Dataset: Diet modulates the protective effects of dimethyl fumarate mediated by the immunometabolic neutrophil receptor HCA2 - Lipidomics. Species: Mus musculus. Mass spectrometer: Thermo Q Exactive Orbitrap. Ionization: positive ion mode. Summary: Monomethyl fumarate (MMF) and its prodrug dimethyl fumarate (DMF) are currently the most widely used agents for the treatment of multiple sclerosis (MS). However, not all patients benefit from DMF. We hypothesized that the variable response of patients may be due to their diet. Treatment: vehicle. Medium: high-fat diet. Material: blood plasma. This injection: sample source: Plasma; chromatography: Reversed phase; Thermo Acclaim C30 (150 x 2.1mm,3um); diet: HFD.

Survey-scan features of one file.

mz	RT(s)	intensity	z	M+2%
892.533	72	9.7e6	2	-
795.968	72	9.4e6	2	-
707.918	72	6.6e6	-	-
912.532	72	6.6e6	-	-
818.481	72	5.3e6	-	-
1282.747	72	5.3e6	-	-
915.047	72	4.2e6	-	-
936.558	72	4.1e6	-	-
558.660	74	9.6e6	-	-
437.232	74	9.3e6	-	-
544.318	74	8.9e6	-	-
514.633	74	8.5e6	-	-
588.344	74	8.0e6	-	-
529.309	74	7.3e6	3	-
481.258	74	6.5e6	-	-
740.395	74	6.2e6	-	-
573.335	74	5.7e6	-	-
661.358	74	5.3e6	-	-
1150.671	74	5.2e6	1	-
631.357	74	4.0e6	-	-
732.408	74	3.2e6	-	-
593.334	74	2.0e6	-	-
1507.832	76	7.9e6	1	-
525.284	76	7.2e6	-	-
569.310	76	7.1e6	-	-
957.989	76	7.1e6	-	-
1567.830	76	6.3e6	1	-
1067.573	76	6.2e6	-	-
602.685	76	6.2e6	-	-
833.458	76	5.7e6	-	-
608.843	76	5.4e6	2	-
895.011	76	4.7e6	-	-
567.293	76	4.5e6	-	-
549.309	76	4.1e6	-	-
617.361	76	3.9e6	-	-
613.335	76	3.9e6	-	-
585.283	76	3.8e6	-	-
881.987	76	3.3e6	-	-
683.871	76	2.7e6	-	-
562.841	76	2.6e6	-	-
1171.598	78	9.7e6	1	-
1215.626	78	9.4e6	1	-
1111.598	78	8.7e6	1	-
1551.856	78	7.4e6	1	-
881.488	78	7.3e6	-	-
1611.858	78	7.1e6	-	-
741.384	78	7.1e6	-	-
829.435	78	6.2e6	-	-
597.294	78	6.1e6	-	-
1595.885	78	5.2e6	1	-
541.258	78	5.1e6	-	-
393.206	78	4.6e6	-	-
1261.654	78	4.5e6	-	-
951.005	78	4.3e6	-	-
673.335	78	4.3e6	-	-
757.355	78	4.1e6	-	-
609.305	78	3.5e6	-	-
749.409	81	9.0e6	-	-
660.856	81	8.0e6	-	-
858.972	81	7.3e6	2	-
638.843	81	5.4e6	-	-
873.500	81	4.8e6	-	-
305.155	81	4.2e6	-	-
708.420	83	2.9e6	-	-
315.078	86	8.8e6	-	-
543.002	86	4.7e6	-	-
395.267	86	2.6e6	-	-
353.024	86	2.5e6	-	-
1238.723	86	2.4e6	-	-
337.060	86	2.4e6	-	-
331.043	89	3.8e6	-	-
471.185	89	2.9e6	-	-
403.146	89	1.8e6	-	-
607.159	89	1.3e6	-	-
605.162	89	1.2e6	-	-
743.430	89	1.1e6	-	-
427.264	92	9.8e6	1	-
504.169	92	7.2e6	1	31
443.238	92	3.6e6	1	-
779.333	92	1.7e6	1	34
497.146	92	1.7e6	-	-
864.547	92	1.5e6	1	-
561.275	92	1.5e6	-	-
369.261	92	1.0e6	-	-
820.521	92	8.8e5	2	-
387.271	92	8.4e5	-	-
623.131	92	6.4e5	-	-
930.585	92	5.2e5	-	-
490.194	94	6.3e6	1	54
495.149	94	3.0e6	-	-
321.240	94	1.4e6	-	-
511.123	94	1.3e6	-	-
842.535	94	9.6e5	2	-
369.201	94	8.1e5	-	-
350.148	94	7.9e5	-	-
295.225	94	7.6e5	-	-
531.126	94	6.3e5	-	-
250.176	94	6.1e5	-	-
819.513	94	5.6e5	-	-
456.329	94	5.0e5	-	-
478.194	94	2.9e5	-	-
535.120	94	2.8e5	-	-
866.055	94	2.8e5	-	-
695.093	94	2.5e5	-	-
302.148	96	2.5e6	1	-
512.332	96	2.4e6	1	-
353.227	96	2.1e6	1	-
289.105	96	1.4e6	-	-
389.155	96	1.3e6	-	-
346.007	96	1.0e6	-	-
302.017	96	9.8e5	-	-
501.286	96	9.4e5	-	-
335.147	96	9.3e5	-	-
464.280	96	8.8e5	-	-
405.128	96	6.5e5	-	-
873.334	96	6.2e5	-	-
694.207	96	6.1e5	-	-
526.170	96	5.0e5	-	-
500.301	96	4.9e5	-	-
482.290	96	3.2e5	-	-
799.513	96	3.1e5	-	-
429.182	96	2.6e5	-	-
667.096	96	2.5e5	-	-
261.145	96	2.4e5	-	-
685.773	96	2.3e5	-	-
1155.518	96	2.2e5	-	-
697.443	96	2.2e5	-	-
603.125	99	1.4e6	1	104
871.335	99	8.8e5	-	-
607.120	99	5.3e5	1	-
622.167	99	4.7e5	-	-
386.288	99	3.9e5	-	-
317.054	99	3.7e5	-	-
905.566	99	3.0e5	-	-
888.069	99	2.5e5	-	-
749.468	99	2.4e5	-	-
395.238	99	2.2e5	-	-
963.336	99	2.1e5	-	-
582.196	101	6.1e6	1	93
316.163	101	2.6e6	-	-
586.190	101	1.6e6	1	-
587.152	101	1.3e6	1	75
368.277	101	1.1e6	-	-
620.170	101	7.9e5	-	-
618.173	101	7.3e5	-	-
754.477	101	6.1e5	-	-
301.096	101	4.4e5	-	-
625.127	101	4.0e5	-	-
435.211	101	3.9e5	-	-
591.146	101	3.8e5	-	-
641.100	101	3.6e5	-	-
874.538	101	3.1e5	-	-
349.196	101	2.7e5	-	-
755.314	101	2.6e5	-	-
639.102	101	2.6e5	-	-
415.209	101	2.5e5	-	-
643.096	101	2.3e5	-	-
705.046	101	2.1e5	-	-
738.471	101	2.0e5	-	-
726.023	101	1.9e5	-	-
425.227	103	1.8e6	1	-
761.323	103	1.1e6	1	34
344.277	103	9.6e5	1	-
734.385	103	8.0e5	1	-
611.313	103	5.8e5	-	-
542.319	103	5.6e5	-	-
756.367	103	4.7e5	-	-
797.299	103	3.7e5	-	-
921.581	103	3.3e5	-	-
798.302	103	3.1e5	-	-
777.296	103	3.1e5	-	-
303.121	103	3.0e5	-	-
453.165	103	2.9e5	-	-
739.341	103	2.5e5	-	-
419.237	103	2.3e5	-	-
582.312	103	2.2e5	-	-
741.992	103	1.9e5	-	-
379.128	106	2.4e6	1	-
409.253	106	1.7e6	1	-
697.124	106	5.5e5	-	-
411.269	106	3.1e5	-	-
900.069	106	2.7e5	-	-
681.150	106	2.7e5	-	-
698.025	106	1.9e5	-	-
920.575	106	1.9e5	-	-
358.198	108	2.1e6	1	-
560.330	108	6.2e5	-	-
695.127	108	4.4e5	-	-
877.555	108	4.2e5	-	-
833.528	108	3.6e5	2	-
699.121	108	2.6e5	-	-
606.729	108	2.3e5	-	-
679.153	108	2.2e5	-	-
720.009	108	2.2e5	-	-
316.222	108	2.2e5	-	-
343.293	108	1.9e5	-	-
676.195	109	2.9e6	1	45
674.198	109	2.2e6	1	-
753.471	109	9.0e5	-	-
367.242	109	3.8e5	-	-
712.171	109	3.8e5	-	-
680.189	109	3.2e5	-	-
710.174	109	3.2e5	-	-
714.167	109	3.0e5	-	-
856.043	109	2.9e5	-	-
636.161	109	2.5e5	1	-
388.302	109	2.4e5	-	-
651.089	109	2.3e5	-	-
596.273	109	2.1e5	-	-
394.292	111	1.3e6	1	-
540.362	111	7.3e5	1	-
900.575	111	5.7e5	2	-
621.069	111	3.9e5	3	-
636.079	111	3.4e5	-	-
680.439	111	3.1e5	-	-
703.314	111	3.0e5	-	-
704.041	111	2.6e5	-	-
709.121	111	2.1e5	3	-
650.419	113	5.7e5	3	-
848.368	113	4.5e5	1	75
853.323	113	4.3e5	1	69
337.232	113	3.5e5	-	-
655.271	113	2.0e5	1	-
370.292	115	3.3e6	1	-
878.562	115	7.6e5	2	-
490.289	115	6.8e5	-	-
857.050	115	6.6e5	-	-
534.315	115	5.8e5	1	-
438.318	115	4.5e5	1	-
922.589	115	4.4e5	2	-
665.095	115	3.8e5	3	-
679.770	115	3.4e5	3	-
835.540	115	3.3e5	-	-
606.394	115	3.3e5	-	-
466.289	115	2.6e5	-	-
945.103	115	2.6e5	2	-
523.277	115	1.9e5	-	-
335.216	116	2.9e6	1	-
351.190	116	1.7e6	1	7
318.238	116	5.8e5	-	-
635.745	116	3.6e5	-	-
694.444	116	3.4e5	1	-
772.191	116	2.7e5	-	-
415.201	116	2.4e5	-	-
660.348	116	2.4e5	1	-
450.200	116	2.3e5	-	-
768.197	118	1.1e6	1	64
766.199	118	6.9e5	1	-
381.258	118	4.2e5	-	-
414.318	118	4.0e5	1	-
413.284	118	3.1e5	-	-
439.274	120	2.6e6	1	-
396.308	120	1.3e6	1	-
834.536	120	6.3e5	2	-
812.523	120	4.9e5	2	-
790.511	120	3.0e5	2	-
940.371	120	2.5e5	1	92
768.999	120	2.0e5	2	-
593.302	120	1.9e5	-	-
440.334	125	4.2e5	1	-
321.239	125	1.9e5	-	-
305.245	128	4.8e5	-	-
716.375	128	3.9e5	1	-
536.331	128	3.2e5	-	-
737.304	128	2.5e5	-	-
860.200	129	3.9e5	-	-
862.198	129	3.4e5	1	-
721.330	129	2.6e5	-	-
1083.661	129	1.9e5	-	-
455.270	131	8.8e6	1	4
514.288	131	4.2e5	-	-
588.302	131	2.7e5	-	-
898.221	131	2.2e5	-	-
564.303	131	2.2e5	-	-
454.170	131	2.0e5	-	-
804.254	131	2.0e5	-	-
372.308	132	4.1e6	1	-
394.329	132	2.3e6	1	-
422.324	132	7.4e5	1	-
525.294	132	2.2e5	-	-
613.331	132	1.9e5	-	-
891.544	134	4.1e5	-	-
636.415	134	2.8e5	-	-
320.254	134	2.3e5	-	-
924.315	134	2.2e5	-	-
923.597	134	1.9e5	-	-
492.305	136	1.7e6	1	-
880.541	136	4.3e5	-	-
857.555	136	4.0e5	-	-
861.538	136	2.8e5	-	-
979.598	136	2.7e5	-	-
924.568	136	2.7e5	-	-
784.486	136	2.1e5	-	-
896.551	136	2.0e5	-	-
540.303	138	6.2e6	1	-
490.288	138	5.3e6	1	-
739.493	138	3.5e6	1	11
481.230	138	1.9e6	1	-
556.277	138	1.5e6	1	-
506.262	138	1.3e6	-	-
500.311	138	1.2e6	-	-
450.296	138	1.0e6	-	-
431.215	138	1.0e6	-	-
471.265	138	9.0e5	-	-
665.264	138	6.9e5	-	-
858.780	138	5.1e5	-	-
958.846	138	4.1e5	-	-
948.588	138	4.0e5	-	-
530.321	138	3.7e5	-	-
846.530	138	3.5e5	-	-
745.472	138	3.4e5	-	-
968.845	138	3.2e5	-	-
821.762	138	3.0e5	-	-
819.508	138	3.0e5	-	-
398.324	141	5.9e6	1	-
603.290	141	3.1e6	1	-
621.300	141	2.6e6	1	-
643.282	141	1.2e6	-	-
755.468	141	9.6e5	-	-
578.264	141	7.2e5	-	-
825.182	141	6.9e5	-	-
875.211	141	4.6e5	-	-
802.169	141	4.5e5	-	-
734.213	141	4.3e5	-	-
690.187	141	4.0e5	-	-
957.260	141	3.9e5	-	-
816.511	141	3.8e5	3	-
516.304	144	6.7e6	1	-
606.293	144	4.4e6	1	-
531.246	144	3.0e6	-	-
532.278	144	1.5e6	-	-
839.859	144	9.3e5	-	-
925.576	144	7.3e5	-	-
678.931	144	6.8e5	-	-
799.749	144	6.6e5	-	-
861.207	144	5.7e5	-	-
827.498	144	4.8e5	-	-
1057.617	144	4.7e5	-	-
723.207	144	4.6e5	-	-
1134.653	147	5.9e6	-	-
448.340	147	4.5e6	-	-
457.231	147	2.2e6	-	-
476.311	147	2.0e6	-	-
678.680	147	1.1e6	-	-
810.842	147	1.1e6	-	-
914.823	147	1.0e6	-	-
744.718	147	9.9e5	-	-
1013.653	149	9.3e6	1	-
424.340	149	8.5e6	-	-
512.333	149	6.4e6	-	-
1059.635	149	5.9e6	1	-
582.293	149	5.4e6	1	-
1035.635	149	4.3e6	1	-
550.326	149	3.8e6	-	-
884.218	149	2.2e6	-	-
898.558	149	2.1e6	3	-
986.947	149	1.5e6	-	-
903.306	149	1.5e6	2	-
507.246	152	6.5e6	1	-
1126.626	152	3.2e6	-	-
883.884	152	3.1e6	-	-
942.583	152	2.5e6	3	-
1098.654	152	2.2e6	-	-
854.532	152	2.0e6	-	-
925.828	152	1.8e6	-	-
927.910	152	1.4e6	-	-
1628.981	155	5.5e6	-	-
1101.623	155	3.7e6	1	-
947.588	155	1.8e6	-	-
700.692	155	1.6e6	-	-
781.489	155	1.6e6	-	-
755.726	155	1.3e6	-	-
696.436	155	9.6e5	-	-
1582.992	158	7.3e6	1	-
520.370	158	3.9e6	-	-
869.208	158	3.0e6	3	-
1073.649	158	2.9e6	2	-
913.235	158	2.8e6	-	-
1025.653	158	2.5e6	-	-
969.602	158	2.0e6	-	-
948.591	158	2.0e6	-	-
926.078	158	1.9e6	-	-
859.533	158	1.1e6	-	-
1580.978	161	8.7e6	-	-
1001.653	161	8.7e6	-	-
502.290	161	5.7e6	-	-
1077.623	161	5.7e6	1	-
811.008	161	2.9e6	-	-
854.868	161	2.8e6	-	-
928.244	161	2.4e6	-	-
882.053	161	2.0e6	-	-
1050.653	161	1.7e6	-	-
891.801	161	1.6e6	-	-
478.290	164	6.2e6	-	-
840.192	164	3.7e6	-	-
1023.640	164	2.0e6	-	-
903.562	164	1.7e6	2	-
795.829	164	1.6e6	-	-
892.808	164	1.6e6	-	-
903.814	164	1.3e6	-	-
